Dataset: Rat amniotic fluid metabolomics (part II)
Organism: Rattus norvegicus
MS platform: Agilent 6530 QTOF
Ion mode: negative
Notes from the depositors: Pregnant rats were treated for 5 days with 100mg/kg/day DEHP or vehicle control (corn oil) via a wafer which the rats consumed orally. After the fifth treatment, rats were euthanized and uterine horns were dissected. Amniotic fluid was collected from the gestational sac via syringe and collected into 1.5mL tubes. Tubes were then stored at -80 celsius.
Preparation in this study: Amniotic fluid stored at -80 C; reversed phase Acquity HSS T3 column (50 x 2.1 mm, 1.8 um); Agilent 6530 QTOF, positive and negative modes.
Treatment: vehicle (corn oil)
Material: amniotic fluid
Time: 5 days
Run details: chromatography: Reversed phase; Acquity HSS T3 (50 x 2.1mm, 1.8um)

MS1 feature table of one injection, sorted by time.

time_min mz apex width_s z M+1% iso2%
26.50 352.917 1.1e3 16 - - -
26.50 270.849 1.1e3 43 - - -
26.50 256.237 9.5e2 18 - - -
26.51 680.576 3.3e3 6 1 50 47
26.51 690.602 1.3e3 6 1 50 -
26.51 268.851 1.3e3 10 - - -
26.51 860.687 1.0e3 8 - - -
26.51 929.615 9.1e2 8 - - -
26.52 227.201 1.3e3 26 - - -
26.52 218.954 1.0e3 7 - - -
26.53 184.907 1.0e3 9 - - -
26.53 690.609 9.8e2 6 1 66 -
26.55 271.837 9.6e2 31 - - -
26.55 629.492 9.8e2 8 1 42 57
26.57 304.913 2.2e3 99 - - -
26.57 132.871 2.1e3 15 - - -
26.58 232.912 1.3e3 11 - - -
26.59 189.913 1.1e3 7 - - -
26.60 339.200 4.5e3 82 - - -
26.60 219.838 1.1e3 5 - - -
26.60 291.791 9.7e2 3 - - -
26.60 195.812 1.2e3 10 - - -
26.62 245.892 1.4e3 58 - - -
26.62 225.798 9.6e2 11 - - -
26.64 190.902 9.1e2 5 - - -
26.65 268.855 1.1e3 8 - - -
26.65 189.916 1.1e3 15 - - -
26.65 285.878 1.4e3 9 - - -
26.65 298.860 1.1e3 4 - - -
26.65 293.783 1.1e3 40 - - -
26.66 291.787 9.5e2 7 - - -
26.67 248.964 1.8e3 8 - - -
26.67 114.934 1.7e3 108 - - -
26.67 222.843 1.0e3 5 - - -
26.69 285.878 1.5e3 87 - - -
26.70 289.831 1.2e3 18 - - -
26.71 260.901 1.7e3 41 - - -
26.72 184.909 1.1e3 4 - - -
26.73 231.870 1.7e3 73 - - -
26.73 138.894 1.4e3 27 - - -
